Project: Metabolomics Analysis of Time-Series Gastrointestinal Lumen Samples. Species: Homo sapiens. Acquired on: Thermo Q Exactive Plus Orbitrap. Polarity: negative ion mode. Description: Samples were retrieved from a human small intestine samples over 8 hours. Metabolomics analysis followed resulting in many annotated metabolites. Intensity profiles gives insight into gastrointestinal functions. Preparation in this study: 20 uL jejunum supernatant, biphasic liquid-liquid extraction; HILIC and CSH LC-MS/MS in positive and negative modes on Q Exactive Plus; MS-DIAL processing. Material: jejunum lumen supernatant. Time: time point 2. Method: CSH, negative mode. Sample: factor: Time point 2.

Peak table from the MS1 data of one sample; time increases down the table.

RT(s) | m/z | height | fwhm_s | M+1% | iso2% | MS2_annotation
283 | 141.0153 | 6.2e6 | 6 | - | - |
284 | 212.1321 | 1.4e6 | 3 | - | - |
288 | 126.9996 | 9.0e5 | 4 | - | - |
291 | 491.3577 | 1.7e6 | 4 | 32 | 8 |
291 | 126.9996 | 9.6e5 | 5 | - | - |
292 | 212.0174 | 1.5e6 | 16 | 11 | - |
293 | 141.0153 | 6.4e6 | 7 | - | - |
295 | 212.1297 | 1.4e6 | 7 | - | - |
297 | 141.0153 | 6.2e6 | 6 | - | - |
301 | 126.9997 | 1.0e6 | 4 | - | - |
305 | 212.1316 | 1.6e6 | 9 | 10 | - |
306 | 212.0583 | 7.2e5 | 115 | - | - |
306 | 775.5950 | 5.8e6 | 5 | 49 | 14 | C40H81N2O6P [M+CH3COO]-
306 | 505.3733 | 4.8e6 | 5 | 33 | 8 |
306 | 491.3576 | 2.5e6 | 5 | 34 | 11 |
306 | 377.2714 | 1.8e6 | 6 | 23 | - |
306 | 463.3265 | 1.2e6 | 6 | 30 | - |
306 | 761.5793 | 8.7e5 | 5 | 41 | 8 |
306 | 293.1747 | 8.5e5 | 5 | 19 | - |
307 | 749.5316 | 4.5e7 | 4 | 46 | 11 |
307 | 449.3106 | 6.1e5 | 5 | 28 | - |
307 | 187.3828 | 5.1e5 | 4 | - | - |
307 | 214.0800 | 9.4e5 | 6 | - | - |
308 | 212.1284 | 1.5e6 | 3 | 12 | - |
308 | 831.5349 | 8.6e5 | 5 | - | - |
308 | 358.1500 | 6.8e5 | 5 | - | - |
308 | 367.3566 | 5.7e5 | 3 | 28 | - |
309 | 141.0153 | 6.6e6 | 8 | - | - |
309 | 367.2426 | 2.4e6 | 5 | 20 | - |
309 | 212.0183 | 1.6e6 | 7 | - | - |
309 | 481.3288 | 1.0e6 | 6 | 34 | 41 |
309 | 139.0054 | 8.4e5 | 3 | - | - |
309 | 331.2660 | 5.9e5 | 3 | 10 | - |
310 | 174.9523 | 6.4e5 | 53 | - | - |
310 | 232.9235 | 1.1e6 | 51 | - | - |
311 | 286.9109 | 4.7e5 | 21 | - | - |
313 | 212.1296 | 1.4e6 | 5 | - | - |
313 | 208.9335 | 6.4e5 | 22 | - | - |
314 | 141.0153 | 6.5e6 | 6 | - | - |
314 | 126.9997 | 9.8e5 | 6 | - | - |
318 | 212.1274 | 1.3e6 | 8 | - | - |
318 | 212.1333 | 1.1e6 | 3 | 13 | - |
321 | 141.0153 | 6.8e6 | 8 | - | - |
322 | 212.0162 | 1.5e6 | 10 | - | - |
323 | 126.9996 | 9.9e5 | 4 | - | - |
324 | 212.0202 | 1.0e6 | 3 | 12 | - |
327 | 126.9996 | 9.6e5 | 9 | - | - |
328 | 214.0801 | 1.1e6 | 10 | - | - |
329 | 212.1339 | 9.7e5 | 4 | 10 | - |
330 | 212.1297 | 1.6e6 | 10 | - | - |
331 | 212.0203 | 1.1e6 | 2 | - | - |
331 | 533.4198 | 5.8e5 | 3 | 36 | - |
331 | 473.3982 | 4.4e7 | 4 | 34 | 6 |
331 | 509.3748 | 8.3e6 | 4 | 34 | 29 |
331 | 519.4036 | 5.0e6 | 4 | 34 | 7 |
331 | 118.3494 | 4.9e5 | 4 | - | - |
332 | 141.0153 | 7.1e6 | 14 | - | - |
332 | 1175.7727 | 6.6e5 | 5 | 88 | 34 | C73H107O12-
334 | 212.1329 | 1.2e6 | 3 | 14 | - |
335 | 212.0138 | 7.3e5 | 2 | - | - |
338 | 126.9997 | 9.9e5 | 7 | - | - |
340 | 212.0135 | 8.0e5 | 3 | - | - |
341 | 212.0206 | 7.4e5 | 5 | - | - |
344 | 212.1313 | 1.5e6 | 7 | - | - |
344 | 126.9996 | 1.1e6 | 6 | - | - |
344 | 212.0143 | 1.1e6 | 4 | - | - |
345 | 212.1279 | 1.4e6 | 2 | - | - |
348 | 141.0153 | 7.3e6 | 12 | - | - |
349 | 563.3395 | 1.5e6 | 4 | 43 | 14 |
349 | 599.3164 | 7.6e5 | 4 | 49 | 44 |
351 | 212.1281 | 1.3e6 | 1 | - | - |
354 | 141.0153 | 7.5e6 | 4 | - | - |
356 | 126.9997 | 1.0e6 | 11 | - | - |
359 | 126.9996 | 1.0e6 | 3 | - | - |
361 | 610.5398 | 1.3e7 | 4 | 41 | 10 | Cer 35:1;O2, C35H69NO3 [M+CH3COO]-
361 | 141.0153 | 7.7e6 | 8 | - | - |
361 | 596.5243 | 5.1e6 | 4 | 39 | 10 | Cer 35:1;O2, C35H69NO3 [M+HCOO]-
361 | 587.4989 | 4.1e6 | 5 | - | - |
361 | 505.3736 | 2.2e6 | 6 | 34 | 11 |
361 | 550.5183 | 1.3e6 | 4 | 36 | 9 |
361 | 589.4958 | 1.3e6 | 5 | - | - |
361 | 212.1278 | 1.2e6 | 1 | - | - |
362 | 212.0146 | 1.4e6 | 7 | 10 | - |
362 | 586.4955 | 1.1e7 | 5 | - | - |
362 | 588.4922 | 3.4e6 | 5 | - | - |
362 | 613.5145 | 1.9e6 | 5 | 37 | 8 |
362 | 491.3577 | 8.8e5 | 6 | 35 | - |
364 | 126.9997 | 1.2e6 | 6 | - | - |
364 | 212.0209 | 8.0e5 | 5 | - | - |
366 | 141.0154 | 7.0e6 | 2 | - | - |
370 | 212.0182 | 1.5e6 | 17 | 10 | - |
371 | 212.1343 | 6.2e5 | 4 | - | - |
377 | 154.9458 | 1.3e6 | 19 | - | - |
377 | 481.3287 | 4.5e5 | 7 | - | - |
377 | 139.0054 | 6.6e5 | 4 | - | - |
378 | 718.5376 | 5.1e6 | 5 | 42 | 11 | C39H78NO8P [M-H]-
378 | 212.1277 | 1.2e6 | 3 | - | - |
379 | 212.1309 | 1.6e6 | 30 | - | - |
379 | 208.9335 | 6.3e5 | 46 | - | - |
379 | 800.5407 | 4.6e5 | 5 | - | - |
379 | 141.0153 | 7.7e6 | 9 | - | - |
381 | 546.5435 | 1.5e6 | 4 | 35 | - |
382 | 212.0157 | 1.6e6 | 7 | 11 | - |
383 | 141.0153 | 8.2e6 | 5 | - | - |
388 | 141.0154 | 8.4e6 | 6 | - | - |
390 | 212.0135 | 7.7e5 | 4 | - | - |
390 | 154.9459 | 1.1e6 | 81 | - | - |
392 | 126.9997 | 1.2e6 | 11 | - | - |
392 | 141.0153 | 8.1e6 | 4 | - | - |
395 | 212.1282 | 1.3e6 | 3 | - | - |
395 | 212.0145 | 1.2e6 | 3 | 13 | - |
395 | 212.0549 | 4.6e5 | 21 | - | - |
397 | 529.4610 | 6.0e5 | 4 | - | - |
398 | 126.9997 | 1.1e6 | 1 | - | - |
400 | 141.0154 | 8.6e6 | 9 | - | - |
400 | 126.9997 | 1.2e6 | 2 | - | - |
400 | 212.1338 | 7.9e5 | 4 | - | - |
402 | 212.0141 | 1.1e6 | 3 | - | - |
403 | 212.0203 | 1.1e6 | 8 | - | - |
406 | 212.1276 | 1.2e6 | 3 | - | - |
406 | 212.1339 | 9.1e5 | 3 | - | - |
407 | 141.0153 | 8.7e6 | 5 | - | - |
409 | 212.0651 | 3.9e6 | 2 | - | - |
410 | 212.1332 | 1.3e6 | 2 | - | - |
410 | 141.0153 | 9.4e6 | 3 | - | - |
410 | 506.3760 | 7.1e5 | 6 | 30 | - |
411 | 529.4607 | 4.2e7 | 4 | 38 | 8 |
411 | 565.4375 | 2.7e6 | 4 | 42 | 30 |
411 | 491.3576 | 7.7e5 | 6 | 36 | - |
411 | 481.3288 | 4.9e5 | 7 | - | - |
411 | 132.3651 | 4.8e5 | 4 | - | - |
412 | 126.9997 | 1.3e6 | 14 | - | - |
413 | 212.0165 | 1.5e6 | 11 | 10 | - |
413 | 141.0153 | 9.2e6 | 4 | - | - |
414 | 212.1309 | 1.6e6 | 37 | 11 | - |
417 | 126.9997 | 1.4e6 | 5 | 3 | - |
419 | 126.9997 | 1.3e6 | 2 | - | - |
420 | 141.0153 | 9.9e6 | 5 | - | - |
423 | 141.0154 | 9.8e6 | 7 | - | - |
424 | 126.9996 | 1.3e6 | 1 | - | - |
425 | 212.1279 | 1.3e6 | 2 | - | - |
426 | 212.0150 | 1.3e6 | 5 | - | - |
426 | 126.9997 | 1.4e6 | 4 | - | - |
427 | 212.0197 | 1.2e6 | 2 | - | - |
428 | 212.0175 | 1.5e6 | 4 | 11 | - |
429 | 527.4453 | 8.6e5 | 5 | 37 | - |
431 | 141.0154 | 1.0e7 | 5 | - | - |
431 | 126.9997 | 1.5e6 | 4 | - | - |
432 | 212.1284 | 1.4e6 | 8 | - | - |
433 | 212.0197 | 1.3e6 | 2 | - | - |
435 | 141.0154 | 9.9e6 | 2 | - | - |
437 | 126.9997 | 1.5e6 | 7 | - | - |
437 | 212.0154 | 1.5e6 | 7 | - | - |
437 | 141.0154 | 1.1e7 | 3 | - | - |
441 | 212.0186 | 1.5e6 | 12 | - | - |
442 | 126.9997 | 1.6e6 | 2 | - | - |
442 | 141.0154 | 1.1e7 | 4 | - | - |
443 | 212.1342 | 5.2e5 | 2 | - | - |
444 | 126.9997 | 1.7e6 | 3 | - | - |
447 | 212.1307 | 1.5e6 | 15 | - | - |
448 | 212.1335 | 9.0e5 | 1 | - | - |
449 | 126.9997 | 1.6e6 | 4 | - | - |
452 | 126.9997 | 1.8e6 | 5 | - | - |
453 | 141.0154 | 1.2e7 | 4 | - | - |
454 | 212.0162 | 1.5e6 | 5 | - | - |
456 | 141.0154 | 1.3e7 | 2 | - | - |
458 | 126.9997 | 1.9e6 | 6 | - | - |
459 | 212.0183 | 1.5e6 | 8 | - | - |
459 | 214.0800 | 9.1e5 | 6 | 6 | - |
459 | 212.1271 | 8.1e5 | 5 | - | - |
459 | 212.0144 | 1.1e6 | 3 | - | - |
460 | 212.1330 | 1.1e6 | 2 | - | - |
461 | 141.0154 | 1.3e7 | 3 | - | - |
465 | 212.0204 | 1.2e6 | 5 | 13 | - |
467 | 212.1285 | 1.5e6 | 8 | - | - |
468 | 141.0154 | 1.4e7 | 8 | - | - |
468 | 212.1332 | 1.3e6 | 6 | - | - |
470 | 126.9997 | 2.1e6 | 8 | - | - |
470 | 141.0154 | 1.5e7 | 2 | - | - |
470 | 212.0202 | 1.2e6 | 3 | 11 | - |
473 | 212.0168 | 1.5e6 | 22 | - | - |
473 | 212.1272 | 8.4e5 | 3 | - | - |
473 | 126.9997 | 2.2e6 | 3 | - | - |
473 | 212.0204 | 9.5e5 | 3 | - | - |
476 | 141.0154 | 1.5e7 | 6 | - | - |
477 | 212.1329 | 1.3e6 | 6 | - | - |
478 | 141.0154 | 1.5e7 | 2 | - | - |
479 | 212.1301 | 1.5e6 | 5 | - | - |
479 | 141.0154 | 1.5e7 | 2 | - | - |
481 | 141.0154 | 1.6e7 | 2 | - | - |
481 | 214.0800 | 9.9e5 | 7 | - | - |
482 | 212.1274 | 1.1e6 | 7 | - | - |
483 | 141.0154 | 1.6e7 | 1 | - | - |
483 | 126.9999 | 2.0e6 | 2 | - | - |
483 | 212.1296 | 1.5e6 | 10 | - | - |
484 | 139.0055 | 4.5e5 | 4 | - | - |
485 | 126.9999 | 1.8e6 | 1 | - | - |
486 | 126.9997 | 2.4e6 | 8 | - | - |
486 | 212.1268 | 8.9e5 | 3 | - | - |
488 | 141.0154 | 1.6e7 | 6 | - | - |
